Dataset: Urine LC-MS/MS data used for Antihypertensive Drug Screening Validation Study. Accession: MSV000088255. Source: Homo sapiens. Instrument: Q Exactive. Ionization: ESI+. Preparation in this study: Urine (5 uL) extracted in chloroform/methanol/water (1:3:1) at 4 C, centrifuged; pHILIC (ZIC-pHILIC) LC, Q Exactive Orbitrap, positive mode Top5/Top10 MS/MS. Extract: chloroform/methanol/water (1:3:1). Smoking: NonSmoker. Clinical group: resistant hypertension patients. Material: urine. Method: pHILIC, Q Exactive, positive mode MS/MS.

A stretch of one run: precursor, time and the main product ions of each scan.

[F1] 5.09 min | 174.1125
1. (55.0543 0.05)
2. (56.0494 0.03)
3. (57.0700 0.19)
4. (64.9274 0.07)
5. (69.0699 0.03)
6. (70.0649 0.03)
7. (72.0445 0.08)
8. (72.0804 0.04)
9. (85.0650 0.04)
10. (86.0596 0.07)
11. (86.0966 0.25)
12. (90.0548 0.07)
13. (100.0391 0.26)
14. (100.0754 1.00)
15. (109.9492 0.06)
16. (123.8785 0.03)
17. (123.9649 0.06)
18. (128.0507 0.04)
19. (128.1069 0.30)
20. (130.0657 0.05)
21. (132.9651 0.05)
22. (146.0603 0.08)
23. (156.1018 0.51)
24. (172.2036 0.03)
25. (174.1119 0.03)

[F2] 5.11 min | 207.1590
1. (53.0027 0.04)
2. (53.0389 0.04)
3. (55.0545 0.24)
4. (57.0702 0.38)
5. (59.0494 0.03)
6. (73.0644 0.04)
7. (79.0538 0.16)
8. (83.0600 0.04)
9. (83.0851 0.07)
10. (89.0596 1.00)
11. (92.0246 0.03)
12. (101.0964 0.18)
13. (104.0500 0.06)
14. (107.0604 0.05)
15. (109.9404 0.04)
16. (120.0440 0.04)
17. (124.0421 0.06)
18. (124.0867 0.07)
19. (125.0958 0.05)
20. (132.0435 0.04)
21. (133.0859 0.21)
22. (143.0521 0.05)
23. (145.1223 0.04)
24. (148.0869 0.04)
25. (151.0959 0.17)
26. (165.1130 0.14)
27. (166.0974 0.04)

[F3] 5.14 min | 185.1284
1. (69.0335 0.06)
2. (70.0650 0.15)
3. (98.0602 0.58)
4. (100.0756 0.07)
5. (125.1077 0.18)
6. (126.0916 1.00)
7. (143.1172 0.08)
8. (185.1289 0.22)

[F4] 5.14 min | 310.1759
1. (56.0500 0.05)
2. (65.0387 0.03)
3. (83.0601 0.06)
4. (84.0445 0.69)
5. (85.0286 0.10)
6. (91.0544 0.47)
7. (101.0714 0.04)
8. (129.0655 0.13)
9. (130.0502 1.00)
10. (136.0755 0.13)
11. (147.0768 0.12)
12. (219.1151 0.02)
13. (247.1078 0.04)
14. (248.0907 0.08)
15. (265.1195 0.12)

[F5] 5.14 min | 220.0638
1. (56.0499 0.45)
2. (62.9293 0.02)
3. (80.0491 0.02)
4. (81.0571 0.06)
5. (84.0445 0.58)
6. (88.0394 0.98)
7. (112.0397 0.08)
8. (130.0502 1.00)
9. (178.0541 0.05)
10. (187.8827 0.10)

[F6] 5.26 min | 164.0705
1. (57.0337 0.02)
2. (58.0653 0.17)
3. (79.0538 0.03)
4. (91.0545 0.10)
5. (100.0244 0.06)
6. (100.0756 0.69)
7. (109.0645 0.03)
8. (118.0351 0.04)
9. (118.0651 0.04)
10. (119.0489 0.04)
11. (123.0445 0.02)
12. (137.0595 0.11)
13. (146.0604 0.02)
14. (147.0448 0.03)
15. (149.0473 0.16)
16. (164.0715 1.00)

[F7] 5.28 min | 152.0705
1. (59.0494 0.03)
2. (65.0387 0.08)
3. (79.0538 0.02)
4. (86.0597 0.03)
5. (92.0497 0.06)
6. (93.0574 0.25)
7. (96.0434 0.02)
8. (106.0651 0.36)
9. (107.0731 0.21)
10. (108.0805 0.01)
11. (110.0599 0.52)
12. (111.0443 0.02)
13. (134.0596 0.02)
14. (138.0554 0.10)
15. (152.0713 1.00)

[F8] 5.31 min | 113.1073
1. (53.0389 0.05)
2. (56.0498 0.03)
3. (58.0655 0.08)
4. (70.0650 1.00)
5. (72.0810 0.07)
6. (79.0545 0.05)
7. (81.0571 0.06)
8. (95.0600 0.14)
9. (96.0808 0.55)
10. (113.1068 0.33)

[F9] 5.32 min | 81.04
1. (53.9978 0.31)
2. (54.0343 1.00)

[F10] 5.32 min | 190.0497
1. (72.0804 0.02)
2. (89.0381 0.19)
3. (116.0498 0.23)
4. (134.0595 0.04)
5. (162.0551 1.00)
6. (190.0487 0.47)

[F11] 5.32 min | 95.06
1. (53.9978 1.00)
2. (54.0343 0.65)
3. (67.0294 0.03)
4. (95.0601 0.30)

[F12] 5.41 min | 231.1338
1. (55.0547 0.02)
2. (56.0498 0.05)
3. (70.0649 0.12)
4. (84.0444 0.12)
5. (84.0809 1.00)
6. (126.0915 0.67)
7. (127.0954 0.03)
8. (130.0502 0.09)
9. (139.0859 0.03)
10. (147.0768 0.03)
11. (162.0551 0.04)
12. (167.0824 0.08)
13. (185.1292 0.03)
14. (189.1227 0.04)
15. (190.0512 0.03)
16. (209.0815 0.02)
17. (213.1221 0.03)
18. (231.1335 0.03)

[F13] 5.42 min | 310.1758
1. (56.0500 0.04)
2. (65.0387 0.02)
3. (83.0601 0.07)
4. (84.0445 0.70)
5. (85.0286 0.03)
6. (91.0544 0.41)
7. (101.0714 0.02)
8. (129.0656 0.14)
9. (130.0502 1.00)
10. (136.0754 0.14)
11. (147.0767 0.11)
12. (219.1121 0.02)
13. (247.1070 0.04)
14. (248.0902 0.08)
15. (265.1159 0.15)

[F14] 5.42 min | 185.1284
1. (69.0336 0.05)
2. (70.0651 0.14)
3. (98.0602 0.54)
4. (100.0755 0.06)
5. (125.1077 0.17)
6. (126.0917 1.00)
7. (143.1189 0.09)
8. (185.1290 0.23)

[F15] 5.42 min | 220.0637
1. (56.0499 0.45)
2. (74.0239 0.04)
3. (81.0572 0.05)
4. (84.0444 0.60)
5. (88.0393 0.94)
6. (112.0397 0.08)
7. (114.0368 0.02)
8. (130.0500 1.00)
9. (178.0542 0.06)
10. (187.8831 0.06)

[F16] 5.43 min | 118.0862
1. (53.0389 0.04)
2. (58.0656 1.00)
3. (72.0445 0.02)
4. (72.0805 0.03)
5. (76.0753 0.55)
6. (100.0754 0.50)
7. (118.0858 0.20)

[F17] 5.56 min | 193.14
1. (53.0027 0.02)
2. (57.0337 0.03)
3. (59.0495 1.00)
4. (67.0544 0.02)
5. (74.9766 0.02)
6. (79.0545 0.04)
7. (110.0609 0.04)
8. (113.0420 0.12)
9. (117.0907 0.04)
10. (129.0377 0.03)
11. (152.0713 0.11)
12. (168.9081 0.02)

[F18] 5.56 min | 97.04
1. (56.0498 1.00)
2. (70.0655 0.31)

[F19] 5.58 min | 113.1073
1. (53.0390 0.06)
2. (56.0498 0.05)
3. (58.0656 0.09)
4. (68.0497 0.03)
5. (70.0650 1.00)
6. (72.0811 0.04)
7. (81.0572 0.03)
8. (95.0599 0.13)
9. (96.0810 0.46)
10. (113.1068 0.25)

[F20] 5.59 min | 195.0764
1. (65.0388 0.15)
2. (86.0604 0.10)
3. (92.0498 0.12)
4. (110.0597 1.00)
5. (138.0556 0.26)
6. (138.0664 0.11)
7. (149.0710 0.43)
8. (150.0585 0.04)
9. (154.0506 0.02)
10. (195.0768 0.21)

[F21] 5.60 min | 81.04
1. (53.9977 0.40)
2. (54.0342 1.00)

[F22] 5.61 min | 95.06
1. (53.9978 1.00)
2. (54.0343 0.73)
3. (67.0294 0.02)
4. (68.0496 0.05)
5. (95.0601 0.47)

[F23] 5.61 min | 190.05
1. (89.0381 0.19)
2. (98.0601 0.02)
3. (116.0498 0.22)
4. (130.0249 0.02)
5. (134.0595 0.06)
6. (144.1013 0.02)
7. (149.0229 0.03)
8. (162.0550 1.00)
9. (190.0485 0.48)

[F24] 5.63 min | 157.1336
1. (56.0498 0.02)
2. (58.0655 0.07)
3. (70.0651 0.45)
4. (72.0804 0.09)
5. (88.0753 0.02)
6. (96.0684 0.04)
7. (96.0809 0.22)
8. (97.0757 0.07)
9. (111.0553 0.03)
10. (111.0909 0.03)
11. (112.0758 0.03)
12. (113.1069 1.00)
13. (114.0912 0.20)
14. (115.0870 0.02)
15. (125.0705 0.09)
16. (139.0859 0.02)
17. (157.1336 0.13)

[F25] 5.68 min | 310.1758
1. (56.0499 0.05)
2. (65.0387 0.02)
3. (83.0600 0.07)
4. (84.0445 0.70)
5. (85.0286 0.03)
6. (91.0544 0.42)
7. (101.0713 0.03)
8. (129.0654 0.12)
9. (130.0502 1.00)
10. (136.0754 0.11)
11. (147.0768 0.11)
12. (247.1071 0.05)
13. (248.0908 0.07)
14. (265.1203 0.12)

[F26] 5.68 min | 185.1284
1. (69.0336 0.07)
2. (70.0650 0.16)
3. (97.0757 0.03)
4. (98.0602 0.63)
5. (100.0756 0.06)
6. (125.1077 0.19)
7. (126.0917 1.00)
8. (143.1169 0.08)
9. (167.0537 0.03)
10. (185.1291 0.24)

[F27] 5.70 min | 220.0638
1. (56.0499 0.43)
2. (62.9293 0.02)
3. (80.0491 0.02)
4. (81.0571 0.04)
5. (84.0445 0.61)
6. (88.0394 0.97)
7. (112.0399 0.08)
8. (114.0368 0.04)
9. (130.0502 1.00)
10. (178.0541 0.04)
11. (187.8831 0.06)
12. (196.8825 0.04)

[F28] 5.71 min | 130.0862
1. (56.0499 0.11)
2. (58.0655 0.16)
3. (67.0544 0.02)
4. (70.0649 0.02)
5. (71.0492 0.03)
6. (73.0283 0.08)
7. (84.0446 0.22)
8. (84.0809 0.45)
9. (85.0286 0.02)
10. (88.0393 0.07)
11. (94.0649 0.03)
12. (95.0495 0.03)
13. (112.0756 1.00)
14. (130.0865 0.56)

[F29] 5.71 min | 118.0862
1. (53.0389 0.03)
2. (55.0543 0.02)
3. (58.0656 1.00)
4. (59.0494 0.02)
5. (59.0730 0.03)
6. (72.0445 0.07)
7. (76.0760 0.55)
8. (100.0754 0.44)
9. (118.0861 0.23)

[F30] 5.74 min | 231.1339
1. (56.8926 0.04)
2. (70.0649 0.24)
3. (84.0444 0.10)
4. (84.0810 1.00)
5. (126.0914 0.63)
6. (130.0502 0.08)
7. (162.0551 0.04)
